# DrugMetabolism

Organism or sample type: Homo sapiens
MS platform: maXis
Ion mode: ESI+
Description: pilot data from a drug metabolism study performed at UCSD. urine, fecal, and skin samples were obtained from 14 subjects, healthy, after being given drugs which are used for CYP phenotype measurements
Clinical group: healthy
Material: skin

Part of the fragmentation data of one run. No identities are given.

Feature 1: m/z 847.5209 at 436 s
+++, >25% | 847.519
+, <5% | 845.593 / 844.580 / 843.653 / 843.557 / 282.254 / 281.245 / 269.250 / 241.219 / 166.126

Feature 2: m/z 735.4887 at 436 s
+++, >25% | 733.450 / 281.247 / 117.088 / 115.109
++, 5-25% | 282.251 / 263.242 / 233.173 / 175.131 / 173.151 / 115.072

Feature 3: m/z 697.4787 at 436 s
+++, >25% | 697.477
++, 5-25% | 695.543 / 695.502 / 694.997 / 227.200
+, <5% | 694.546 / 693.521 / 282.250 / 228.201 / 135.111

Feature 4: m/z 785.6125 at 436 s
+++, >25% | 785.607
++, 5-25% | 783.633 / 783.585 / 782.508 / 269.247 / 253.217 / 233.176 / 177.110 / 117.086
+, <5% | 782.610

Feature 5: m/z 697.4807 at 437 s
+++, >25% | 697.477 / 695.499
++, 5-25% | 695.003 / 694.564 / 227.200
+, <5% | 695.230 / 694.620 / 228.205 / 133.085 / 131.069

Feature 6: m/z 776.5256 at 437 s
+++, >25% | 776.524
++, 5-25% | 774.544 / 774.055 / 773.602 / 772.596 / 255.232 / 253.221 / 115.106
+, <5% | 774.998 / 256.233

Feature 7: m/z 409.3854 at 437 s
+++, >25% | 409.390 / 407.372 / 259.236 / 231.212 / 205.194 / 137.129
++, 5-25% | 258.230 / 217.199 / 203.177 / 161.131

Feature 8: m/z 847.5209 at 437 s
+++, >25% | 847.518
++, 5-25% | 845.668 / 845.614 / 843.555 / 293.205 / 283.260 / 281.254 / 241.212 / 227.199 / 186.123

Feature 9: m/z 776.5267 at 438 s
+++, >25% | 776.527 / 774.545
++, 5-25% | 774.042 / 773.590 / 772.598 / 255.233 / 253.217
+, <5% | 175.131 / 173.153 / 117.087

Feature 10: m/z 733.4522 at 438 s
+++, >25% | 733.454
++, 5-25% | 731.510 / 281.245 / 255.233 / 253.216 / 233.175 / 175.133 / 173.149 / 117.089 / 115.108

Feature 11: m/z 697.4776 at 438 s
+++, >25% | 697.480
++, 5-25% | 695.537 / 695.007 / 694.536 / 309.280 / 283.258 / 228.202 / 227.201 / 199.169 / 133.083

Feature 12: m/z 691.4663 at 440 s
+++, >25% | 281.248
++, 5-25% | 689.507 / 688.472 / 413.331 / 326.275 / 282.255 / 263.235 / 227.198 / 199.170 / 135.113

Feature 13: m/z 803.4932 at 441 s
+++, >25% | 803.493
+, <5% | 801.614 / 800.629 / 799.546 / 307.263 / 283.265 / 269.249 / 242.212 / 241.216 / 175.131

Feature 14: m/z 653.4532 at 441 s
+++, >25% | 653.453 / 337.107
++, 5-25% | 651.508 / 651.435 / 650.976 / 358.352 / 227.198
+, <5% | 651.140 / 559.311 / 227.168

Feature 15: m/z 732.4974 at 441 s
+++, >25% | 732.495 / 730.519
++, 5-25% | 730.027 / 729.578 / 729.528 / 728.580 / 253.215 / 233.172 / 175.131 / 117.090

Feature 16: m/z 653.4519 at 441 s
+++, >25% | 653.454 / 337.105
++, 5-25% | 651.483 / 650.972 / 338.109 / 228.207 / 227.200
+, <5% | 650.761 / 650.505 / 99.075

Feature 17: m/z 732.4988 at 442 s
+++, >25% | 732.498
++, 5-25% | 730.518 / 730.022 / 728.560 / 255.235 / 253.217 / 117.088
+, <5% | 729.583 / 729.467 / 108.085

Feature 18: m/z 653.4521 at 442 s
+++, >25% | 653.451
++, 5-25% | 651.473 / 650.973 / 337.106 / 227.199
+, <5% | 651.553 / 338.105 / 228.203 / 117.087 / 115.074

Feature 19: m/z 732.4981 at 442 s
+++, >25% | 732.498
++, 5-25% | 730.533 / 730.022 / 729.581 / 728.578 / 255.232
+, <5% | 730.143 / 729.501 / 253.214 / 225.184

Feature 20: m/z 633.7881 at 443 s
+++, >25% | 631.933 / 631.439 / 227.199 / 175.131 / 117.087 / 108.083 / 87.040
++, 5-25% | 233.174 / 215.154 / 99.078

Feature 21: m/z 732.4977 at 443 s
+++, >25% | 732.498
++, 5-25% | 730.516 / 730.025 / 729.566 / 255.233 / 253.217
+, <5% | 729.502 / 728.586 / 233.178 / 175.137

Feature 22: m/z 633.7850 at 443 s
+++, >25% | 631.940 / 631.441 / 108.082
++, 5-25% | 227.198 / 215.145 / 175.131 / 166.125 / 117.088 / 115.074 / 87.040

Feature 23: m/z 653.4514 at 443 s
+++, >25% | 653.451 / 337.104
++, 5-25% | 651.479 / 650.969 / 338.107 / 227.200 / 175.132 / 159.133 / 135.113 / 117.088

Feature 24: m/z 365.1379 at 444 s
+++, >25% | 365.137
++, 5-25% | 334.308 / 322.311
+, <5% | 324.328 / 243.099 / 242.088 / 205.156 / 138.133 / 115.955 / 91.049

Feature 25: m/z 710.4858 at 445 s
+++, >25% | 710.487
++, 5-25% | 708.509 / 708.004 / 365.138 / 253.215 / 117.087
+, <5% | 447.298 / 215.151 / 166.126 / 108.084

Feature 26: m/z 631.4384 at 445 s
+++, >25% | 631.439
++, 5-25% | 233.172 / 227.201 / 215.149 / 195.802 / 175.132 / 137.105 / 117.088 / 108.083 / 99.077

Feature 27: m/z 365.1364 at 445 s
+++, >25% | 365.136
++, 5-25% | 324.321
+, <5% | 336.906 / 322.310 / 276.265 / 248.963 / 207.100 / 196.089 / 128.067 / 83.080

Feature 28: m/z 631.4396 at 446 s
+++, >25% | 631.439
++, 5-25% | 628.959 / 227.197 / 215.151 / 195.802 / 175.131 / 166.127 / 137.103 / 117.090 / 108.083

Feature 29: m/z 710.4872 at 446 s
+++, >25% | 710.486
++, 5-25% | 708.500 / 708.011 / 108.082
+, <5% | 366.144 / 365.137 / 253.217 / 215.151 / 137.103 / 117.088

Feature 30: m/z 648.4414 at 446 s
+++, >25% | 648.444 / 337.104
++, 5-25% | 338.108
+, <5% | 646.460 / 645.506 / 438.285 / 309.270 / 247.828 / 108.085 / 87.038

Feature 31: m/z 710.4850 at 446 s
+++, >25% | 710.485
++, 5-25% | 708.505 / 708.006 / 365.137 / 117.088
+, <5% | 366.138 / 253.212 / 233.178 / 115.071 / 99.078

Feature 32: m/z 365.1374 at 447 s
+++, >25% | 365.136
++, 5-25% | 334.313 / 324.335
+, <5% | 363.157 / 351.660 / 344.244 / 322.312 / 299.165 / 80.941 / 80.048

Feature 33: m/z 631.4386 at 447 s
+++, >25% | 631.439
++, 5-25% | 629.453 / 628.963 / 195.802 / 117.088 / 108.084
+, <5% | 505.336 / 233.175 / 175.132 / 137.100

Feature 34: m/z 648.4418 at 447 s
+++, >25% | 648.439 / 337.105
++, 5-25% | 621.426 / 338.108
+, <5% | 645.541 / 645.483 / 643.403 / 447.280 / 115.072 / 99.078

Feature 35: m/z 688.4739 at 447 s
+++, >25% | 688.472
++, 5-25% | 686.497 / 685.992 / 253.213
+, <5% | 685.538 / 584.357 / 403.250 / 358.236 / 255.233 / 254.144

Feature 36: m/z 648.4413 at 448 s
+++, >25% | 648.439 / 337.105
++, 5-25% | 338.107
+, <5% | 646.450 / 646.400 / 645.448 / 644.957 / 591.875 / 117.088 / 81.064

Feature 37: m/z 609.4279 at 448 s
+++, >25% | 609.426
++, 5-25% | 607.483 / 607.435 / 227.206
+, <5% | 606.950 / 606.912 / 606.528 / 606.477 / 606.417 / 365.133

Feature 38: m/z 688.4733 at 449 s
+++, >25% | 688.472
+, <5% | 686.955 / 686.792 / 686.500 / 686.461 / 686.134 / 685.996 / 685.476 / 684.538 / 253.214

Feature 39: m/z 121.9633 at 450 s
+++, >25% | 121.963
+, <5% | 112.966

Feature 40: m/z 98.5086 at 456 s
+++, >25% | 96.005 / 90.944 / 87.000
++, 5-25% | 97.006 / 88.945 / 82.994 / 77.994

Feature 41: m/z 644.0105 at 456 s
+++, >25% | 644.016
++, 5-25% | 586.027 / 552.428 / 547.209 / 509.718 / 485.295 / 463.199 / 264.872 / 233.911 / 208.901
